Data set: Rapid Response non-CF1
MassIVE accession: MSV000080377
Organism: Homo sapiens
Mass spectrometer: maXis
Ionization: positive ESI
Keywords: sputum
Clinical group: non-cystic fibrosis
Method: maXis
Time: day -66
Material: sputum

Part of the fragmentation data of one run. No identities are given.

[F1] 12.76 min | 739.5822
736.5645 8
537.5103 8
497.3495 10
239.0598 9
185.0729 24
184.1003 12
184.0719 100
169.9313 8
124.9961 9
87.0405 12

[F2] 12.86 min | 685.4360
685.4398 100
552.3342 15
496.2672 16
495.2655 10
341.1963 11
338.2761 10
253.0760 10
241.0535 10
209.1033 13
85.1007 10

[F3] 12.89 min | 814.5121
757.5488 43
756.5452 77
697.4671 36
385.2704 18
319.2145 20
222.1405 19
208.0054 19
184.0746 100
154.1389 20
76.0724 23

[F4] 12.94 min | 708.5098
664.4561 32
663.4509 95
608.3947 41
607.3926 91
552.3341 38
551.3287 100
496.2695 30
495.2649 53
439.1995 18
184.0727 39

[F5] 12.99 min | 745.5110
686.4373 14
685.4299 33
603.5366 17
601.5106 20
249.1320 14
184.0736 100
166.0569 13
146.9796 13
115.0721 13
83.0561 28

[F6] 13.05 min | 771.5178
771.5168 17
769.5868 21
577.5078 14
195.0025 76
184.0725 100
164.0070 14
146.9791 19
111.0892 17
110.0708 32
109.0744 24

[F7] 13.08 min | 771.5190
771.5163 9
713.4469 11
709.5006 9
339.2831 9
195.0038 30
184.0724 100
164.0069 13
146.9818 10
110.0694 29
109.0767 9

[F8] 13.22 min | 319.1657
319.1633 100
278.1379 17
237.1143 40
236.1010 15
213.1156 43
212.1065 14
211.0759 15
158.0776 15
123.0858 15
107.0590 21

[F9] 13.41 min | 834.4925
731.4158 10
577.5220 13
552.2563 13
479.3348 13
478.3253 42
301.0331 10
285.9917 11
185.0768 11
184.0731 100
86.0939 11
